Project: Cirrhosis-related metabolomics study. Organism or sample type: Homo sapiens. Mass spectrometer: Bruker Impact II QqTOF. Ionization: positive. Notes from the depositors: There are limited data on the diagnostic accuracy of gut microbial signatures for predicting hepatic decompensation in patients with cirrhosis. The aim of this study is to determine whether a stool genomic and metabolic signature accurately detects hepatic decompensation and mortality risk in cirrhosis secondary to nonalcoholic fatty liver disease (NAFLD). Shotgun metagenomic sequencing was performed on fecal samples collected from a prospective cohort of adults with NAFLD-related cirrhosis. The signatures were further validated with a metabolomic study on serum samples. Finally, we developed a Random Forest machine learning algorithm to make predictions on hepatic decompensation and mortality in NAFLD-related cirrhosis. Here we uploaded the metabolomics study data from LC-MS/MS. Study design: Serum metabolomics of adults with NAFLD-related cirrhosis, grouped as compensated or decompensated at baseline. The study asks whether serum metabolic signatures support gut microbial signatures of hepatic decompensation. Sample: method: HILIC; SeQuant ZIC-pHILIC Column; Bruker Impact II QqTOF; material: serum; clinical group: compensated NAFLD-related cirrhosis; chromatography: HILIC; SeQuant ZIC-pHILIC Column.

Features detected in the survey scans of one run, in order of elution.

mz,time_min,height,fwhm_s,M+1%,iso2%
311.207,24.04,1.6e3,151,-,-
162.039,24.05,4.7e2,4,-,-
116.990,24.06,6.1e2,4,-,-
329.218,24.08,9.8e2,26,-,-
235.056,24.12,5.3e2,4,-,-
125.076,24.12,4.4e2,5,-,-
162.038,24.17,4.6e2,2,-,-
116.991,24.19,5.8e2,3,-,-
195.024,24.24,3.2e2,5,-,-
125.076,24.26,4.9e2,11,-,-
73.068,24.28,8.0e2,5,-,-
81.034,24.28,7.8e2,26,-,-
305.976,24.28,4.6e2,2,-,-
82.030,24.30,6.1e2,6,-,-
116.990,24.37,6.6e2,11,-,-
305.973,24.40,4.6e2,7,-,-
177.012,24.41,6.1e2,11,-,-
82.030,24.44,4.5e2,5,-,-
235.056,24.44,4.4e2,4,-,-
217.045,24.44,6.8e2,5,-,-
155.980,24.44,6.0e2,4,-,-
312.210,24.47,4.3e2,3,-,-
205.072,24.48,4.2e2,2,-,-
125.076,24.48,3.9e2,3,-,-
81.035,24.51,7.5e2,7,-,-
116.991,24.53,4.8e2,2,-,-
155.978,24.55,5.4e2,2,-,-
82.030,24.56,7.5e2,6,-,-
102.059,24.57,3.6e2,2,-,-
219.059,24.60,5.9e2,3,-,-
125.076,24.61,6.9e2,8,-,-
128.075,24.61,4.8e2,7,-,-
73.068,24.62,4.5e2,3,-,-
163.024,24.63,7.8e2,92,-,-
116.991,24.64,5.9e2,6,-,-
177.014,24.64,8.6e2,12,-,-
175.033,24.65,9.1e2,34,-,-
73.068,24.66,5.6e2,2,-,-
81.034,24.69,7.3e2,23,-,-
237.072,24.69,5.1e2,4,-,-
116.990,24.73,5.8e2,8,-,-
235.055,24.75,4.4e2,6,-,-
155.979,24.78,5.9e2,8,-,-
147.118,24.79,5.3e2,4,-,-
217.045,24.79,6.7e2,25,-,-
125.076,24.85,4.7e2,2,-,-
73.068,24.88,5.7e2,10,-,-
329.216,24.89,6.2e2,9,-,-
177.012,24.89,5.8e2,16,-,-
305.975,24.89,4.8e2,4,-,-
155.979,24.91,6.4e2,7,-,-
125.075,24.93,4.6e2,2,-,-
312.212,24.96,3.7e2,4,-,-
219.060,24.97,5.7e2,3,-,-
104.996,24.98,8.7e2,30,-,-
235.054,24.99,5.0e2,6,-,-
205.071,25.00,3.8e2,3,-,-
177.013,25.03,8.3e2,4,-,-
128.076,25.07,4.8e2,5,-,-
219.061,25.08,4.8e2,3,-,-
82.030,25.11,7.4e2,28,-,-
235.054,25.11,6.4e2,5,-,-
155.979,25.12,7.5e2,13,-,-
217.044,25.13,7.2e2,36,-,-
116.990,25.16,6.2e2,18,-,-
159.056,25.16,4.9e2,8,-,-
125.076,25.18,4.3e2,3,-,-
177.012,25.20,6.3e2,9,-,-
128.075,25.22,5.4e2,4,-,-
329.218,25.25,7.3e2,31,-,-
221.093,25.28,4.5e2,3,-,-
159.002,25.30,8.4e2,9,-,-
125.076,25.30,6.4e2,10,-,-
125.076,25.31,6.4e2,10,-,-
116.990,25.32,4.9e2,4,-,-
131.122,25.33,4.3e2,2,-,-
235.056,25.37,5.3e2,8,-,-
73.068,25.38,5.2e2,9,-,-
221.093,25.40,6.9e2,3,-,-
155.980,25.42,6.1e2,11,-,-
159.057,25.44,5.0e2,4,-,-
177.013,25.44,7.0e2,14,-,-
116.990,25.45,5.8e2,6,-,-
82.030,25.46,4.8e2,3,-,-
329.219,25.47,8.1e2,9,-,-
315.239,25.47,1.3e3,72,-,-
217.044,25.49,6.7e2,4,-,-
219.059,25.49,5.5e2,3,-,-
329.220,25.50,8.2e2,5,-,-
82.030,25.52,5.9e2,3,-,-
132.107,25.53,4.2e2,3,-,-
217.045,25.54,7.2e2,13,-,-
305.976,25.54,5.0e2,3,-,-
175.033,25.56,1.0e3,10,-,-
203.082,25.56,6.4e2,19,-,-
219.061,25.57,6.3e2,7,-,-
201.067,25.58,5.7e2,3,-,-
82.030,25.59,6.3e2,2,-,-
73.068,25.63,6.9e2,4,-,-
125.075,25.65,5.1e2,8,-,-
116.990,25.68,6.0e2,5,-,-
203.081,25.74,5.5e2,2,-,-
132.107,25.76,4.4e2,2,-,-
82.030,25.79,7.8e2,14,-,-
219.077,25.81,5.7e2,3,-,-
177.013,25.83,6.8e2,17,-,-
116.990,25.88,5.8e2,6,-,-
217.044,25.89,8.9e2,13,-,-
177.012,25.91,7.4e2,4,-,-
81.035,25.93,8.0e2,10,-,-
155.980,25.93,5.5e2,2,-,-
175.034,25.94,7.5e2,9,-,-
315.239,25.95,1.5e3,24,-,-
104.996,25.97,8.1e2,29,-,-
163.023,25.97,7.2e2,7,-,-
311.206,26.02,1.3e3,2,-,-
155.980,26.03,5.6e2,3,-,-
217.043,26.07,4.7e2,2,-,-
311.208,26.09,1.5e3,65,-,-
217.044,26.11,8.2e2,6,-,-
203.082,26.14,7.4e2,23,-,-
329.218,26.18,7.7e2,12,-,-
163.023,26.21,8.2e2,16,-,-
141.045,26.21,6.2e2,9,-,-
81.035,26.23,7.7e2,3,-,-
125.075,26.24,5.8e2,4,-,-
126.060,26.24,4.2e2,2,-,-
175.033,26.24,9.4e2,19,-,-
82.030,26.24,7.1e2,23,-,-
104.997,26.24,7.0e2,10,-,-
116.990,26.24,5.0e2,13,-,-
219.077,26.25,6.7e2,7,-,-
155.979,26.26,6.5e2,19,-,-
81.034,26.29,6.5e2,5,-,-
177.013,26.30,7.6e2,42,-,-
73.068,26.32,5.2e2,8,-,-
235.055,26.32,5.0e2,4,-,-
125.076,26.33,5.1e2,4,-,-
329.218,26.40,7.3e2,10,-,-
163.024,26.40,6.3e2,3,-,-
217.044,26.45,7.8e2,12,-,-
104.996,26.49,6.1e2,5,-,-
125.076,26.51,5.7e2,6,-,-
219.077,26.51,6.3e2,5,-,-
329.218,26.52,8.0e2,29,-,-
163.024,26.61,1.1e3,25,-,-
155.979,26.61,7.4e2,7,-,-
219.061,26.61,5.8e2,4,-,-
81.035,26.67,7.0e2,18,-,-
201.102,26.69,5.9e2,6,-,-
132.107,26.73,3.5e2,4,-,-
161.036,26.77,4.9e2,1,-,-
203.082,26.82,1.1e3,15,-,-
155.979,26.85,5.6e2,4,-,-
81.035,26.86,5.5e2,8,-,-
159.056,26.87,1.3e3,5,-,-
163.025,26.87,7.6e2,6,-,-
104.996,26.87,7.4e2,29,-,-
82.030,26.88,4.9e2,17,-,-
201.066,26.89,9.0e2,19,-,-
73.068,26.91,8.2e2,17,-,-
81.034,26.94,9.1e2,8,-,-
219.077,26.94,7.6e2,26,-,-
143.059,26.96,1.3e3,24,-,-
177.013,26.97,7.4e2,11,-,-
221.093,26.99,1.0e3,61,-,-
235.055,27.00,5.0e2,4,-,-
162.040,27.00,3.6e2,3,-,-
163.025,27.01,7.2e2,3,-,-
219.059,27.02,4.1e2,3,-,-
155.980,27.05,7.5e2,31,-,-
201.104,27.06,5.1e2,3,-,-
141.045,27.09,8.8e2,78,-,-
82.030,27.11,6.9e2,10,-,-
235.056,27.11,5.6e2,6,-,-
201.066,27.17,6.9e2,5,-,-
159.001,27.18,8.5e2,12,-,-
329.219,27.18,7.1e2,10,-,-
81.035,27.19,8.0e2,2,-,-
177.013,27.21,6.5e2,12,-,-
116.990,27.21,6.0e2,6,-,-
219.060,27.23,5.8e2,8,-,-
175.034,27.27,8.1e2,29,-,-
163.023,27.27,7.7e2,18,-,-
73.068,27.27,7.5e2,3,-,-
104.997,27.28,5.8e2,7,-,-
81.035,27.29,7.4e2,17,-,-
116.990,27.30,4.9e2,2,-,-
435.257,27.32,8.1e2,3,-,-
452.287,27.32,6.1e2,5,-,-
172.139,27.32,4.7e2,5,-,-
411.261,27.33,6.9e2,6,-,-
201.066,27.33,5.6e2,9,-,-
437.274,27.33,7.8e2,4,-,-
159.001,27.34,8.2e2,3,-,-
177.013,27.37,5.7e2,9,-,-
125.075,27.38,5.6e2,4,-,-
211.175,27.39,5.1e2,3,-,-
149.066,27.45,3.8e2,6,-,-
194.123,27.46,5.7e2,8,-,-
681.493,27.48,9.6e2,16,-,-
663.464,27.48,5.8e2,8,-,-
131.123,27.49,5.0e2,16,-,-
327.203,27.52,2.2e3,6,-,-
347.228,27.52,2.0e3,9,30,-
353.219,27.52,1.8e3,16,27,-
345.213,27.52,1.5e3,8,-,-
338.349,27.52,1.2e3,53,-,-
476.287,27.52,1.0e3,13,-,-
172.139,27.52,1.0e3,28,-,-
325.187,27.52,9.5e2,16,-,-
317.252,27.52,8.7e2,9,-,-
471.260,27.52,5.8e2,10,-,-
689.414,27.52,5.2e2,16,-,-
313.222,27.57,2.2e3,10,-,-
653.391,27.57,2.0e3,8,-,-
636.388,27.57,1.3e3,10,-,-
657.428,27.57,1.3e3,9,-,-
177.061,27.57,8.9e2,12,-,-
524.348,27.57,8.7e2,10,-,-
654.409,27.57,8.2e2,10,-,-
690.447,27.57,7.8e2,10,-,-
307.177,27.57,7.0e2,10,-,-
205.093,27.57,6.7e2,29,-,-
670.406,27.57,6.2e2,10,-,-
473.274,27.57,4.3e2,10,-,-
411.257,27.62,1.1e3,20,-,-
313.151,27.62,8.8e2,38,-,-
452.284,27.62,8.2e2,14,-,-
669.391,27.65,8.4e2,11,-,-
155.978,27.66,4.2e2,13,-,-
437.270,27.68,9.2e2,8,-,-
329.010,27.69,6.9e2,5,-,-
657.422,27.72,2.0e3,8,-,-
149.029,27.72,1.2e3,57,-,-
473.276,27.72,5.3e2,9,-,-
639.413,27.72,2.4e3,8,-,-
635.383,27.72,2.2e3,8,-,-
653.396,27.72,1.7e3,8,61,-
640.421,27.72,1.6e3,20,-,-
655.410,27.72,1.6e3,19,-,-
651.380,27.72,1.3e3,8,63,-
672.418,27.72,8.8e2,18,-,-
669.395,27.72,8.4e2,6,-,-
675.438,27.72,6.2e2,9,-,-
619.389,27.77,1.4e3,8,-,-
200.171,27.77,1.4e3,59,-,-
193.163,27.82,5.7e2,4,-,-
419.266,27.82,5.5e2,9,-,-
250.184,27.82,1.9e3,57,-,-
327.016,27.82,7.7e2,19,-,-
327.011,27.83,5.0e2,8,-,-
98.979,27.84,7.9e2,21,-,-
394.252,27.84,5.4e2,11,-,-
155.112,27.87,6.3e2,46,-,-
679.458,27.90,8.2e2,10,-,-
329.013,27.90,6.1e2,31,-,-
626.434,27.90,9.2e2,6,-,-
620.394,27.90,8.5e2,11,-,-
656.411,27.90,7.8e2,8,-,-
277.187,27.93,4.7e2,6,-,-
643.443,27.94,6.9e2,13,-,-
327.016,27.94,5.4e2,6,-,-
663.470,27.97,6.9e2,11,-,-
419.264,27.97,4.8e2,11,-,-
627.444,27.97,4.4e2,8,-,-
623.416,27.97,1.8e3,13,-,-
638.401,27.97,1.2e3,10,-,-
721.515,27.97,3.9e2,7,-,-
327.013,28.00,4.9e2,7,-,-
229.206,28.01,1.2e3,48,-,-
639.415,28.02,9.2e2,4,-,-
229.187,28.02,4.6e2,9,-,-
193.165,28.05,5.3e2,10,-,-
436.262,28.05,4.0e2,6,-,-
411.259,28.06,1.5e3,66,-,-
316.245,28.06,3.4e2,6,-,-
625.426,28.08,8.7e2,6,-,-
643.432,28.08,4.6e2,5,-,-
109.106,28.09,5.7e2,12,-,-
338.348,28.10,1.2e3,21,-,-
211.175,28.11,1.2e3,23,-,-
193.165,28.11,6.5e2,13,-,-
115.116,28.13,5.7e2,9,-,-
437.274,28.13,1.1e3,89,-,-
456.318,28.16,4.3e2,11,-,-
244.198,28.18,5.7e2,22,-,-
311.302,28.18,4.6e2,15,-,-
226.185,28.19,4.7e2,9,-,-
417.248,28.20,6.1e2,38,-,-
433.245,28.20,6.1e2,10,-,-
432.243,28.20,5.4e2,11,-,-
642.435,28.21,1.0e3,4,-,-
625.434,28.21,8.8e2,11,-,-
452.286,28.24,1.4e3,54,-,-
476.286,28.24,1.2e3,47,-,-
435.259,28.24,1.3e3,92,-,-
313.150,28.24,6.4e2,16,-,-
638.404,28.24,5.0e2,5,-,-
419.264,28.28,5.5e2,10,-,-
433.240,28.29,6.2e2,13,-,-
457.242,28.31,6.2e2,5,-,-
115.116,28.31,7.7e2,11,-,-
417.253,28.31,5.1e2,5,-,-
191.171,28.32,8.8e2,41,-,-
244.196,28.32,4.8e2,3,-,-
394.250,28.33,5.9e2,20,-,-
415.219,28.34,7.2e2,4,-,-
393.248,28.37,1.6e3,89,-,-
294.960,28.41,6.2e2,9,-,-
419.268,28.41,5.9e2,2,-,-
109.105,28.41,5.8e2,12,-,-
83.025,28.43,7.5e2,14,-,-
107.971,28.44,8.5e2,69,-,-
155.112,28.47,4.5e2,9,-,-
453.291,28.47,4.5e2,9,-,-
246.213,28.48,1.8e3,44,-,-
229.205,28.48,9.9e2,13,-,-
621.404,28.49,2.2e3,3,-,-
641.428,28.49,1.4e3,3,50,-
454.301,28.49,1.0e3,85,-,-
329.215,28.49,5.4e2,12,-,-
428.285,28.52,1.6e3,90,-,-
315.239,28.53,2.4e3,16,27,-
419.263,28.53,4.9e2,10,-,-
312.214,28.53,3.9e2,6,-,-
452.288,28.56,1.1e3,32,-,-
283.270,28.58,6.9e2,9,-,-
104.075,28.58,5.7e2,16,-,-
433.239,28.58,5.4e2,8,-,-
125.076,28.59,6.7e2,13,-,-
116.075,28.59,6.7e2,7,-,-
459.259,28.60,1.4e3,87,-,-
297.249,28.61,4.4e2,4,-,-
663.464,28.62,5.3e2,7,-,-
294.958,28.63,5.2e2,2,-,-
269.255,28.63,4.7e2,4,-,-
621.406,28.65,3.8e2,3,-,-
473.970,28.66,7.3e2,3,-,-
79.079,28.66,6.7e2,20,-,-
172.139,28.67,5.5e2,4,-,-
265.010,28.68,5.5e2,9,-,-
311.302,28.69,8.0e2,17,-,-
433.243,28.69,7.4e2,4,-,-
200.171,28.69,5.6e2,4,-,-
522.958,28.72,5.4e2,15,-,-
681.496,28.74,7.6e2,38,-,-
419.263,28.74,5.7e2,4,-,-
312.211,28.76,4.8e2,5,-,-
269.219,28.77,4.3e2,2,-,-
313.281,28.78,4.5e2,5,-,-
121.127,28.78,6.9e2,13,-,-
186.959,28.78,4.0e2,4,-,-
417.252,28.81,6.8e2,4,-,-
433.243,28.81,5.2e2,5,-,-
136.067,28.83,6.0e2,2,-,-
329.220,28.83,4.7e2,5,-,-
297.286,28.84,6.7e2,19,-,-
663.466,28.84,6.0e2,13,-,-
316.242,28.84,4.3e2,5,-,-
200.170,28.84,6.3e2,9,-,-
86.100,28.84,3.6e2,4,-,-
476.284,28.85,7.3e2,4,-,-
681.488,28.86,7.0e2,8,-,-
297.284,28.87,6.7e2,3,-,-
313.151,28.89,7.1e2,36,-,-
166.972,28.89,6.5e2,9,-,-
325.318,28.89,6.4e2,8,-,-
387.948,28.89,6.2e2,16,-,-
151.102,28.89,3.9e2,3,-,-
164.976,28.90,1.2e3,14,-,-
419.263,28.90,4.9e2,2,-,-
122.101,28.92,6.4e2,9,-,-
115.116,28.98,6.3e2,25,-,-
211.175,28.98,4.1e2,4,-,-
497.353,28.99,7.7e2,10,-,-
116.075,29.02,5.9e2,10,-,-
476.286,29.04,9.2e2,13,-,-
433.246,29.06,9.2e2,18,-,-
524.380,29.06,6.0e2,12,-,-
107.971,29.07,5.4e2,4,-,-
316.247,29.08,6.0e2,8,-,-
211.175,29.08,5.2e2,6,-,-
205.093,29.08,5.4e2,3,-,-
122.102,29.09,4.8e2,4,-,-
454.301,29.11,8.9e2,7,-,-
229.206,29.12,4.7e2,15,-,-
663.463,29.13,7.5e2,29,-,-
419.263,29.14,5.1e2,8,-,-
269.254,29.15,8.3e2,53,-,-
294.959,29.15,8.2e2,47,-,-
269.216,29.16,4.4e2,5,-,-
325.318,29.17,5.9e2,16,-,-
476.286,29.18,7.8e2,22,-,-
403.100,29.19,5.8e2,5,-,-
473.963,29.20,1.3e3,6,-,-
524.377,29.21,5.2e2,12,-,-
104.075,29.22,5.8e2,5,-,-
86.101,29.23,6.8e2,9,-,-
114.095,29.24,4.7e2,9,-,-
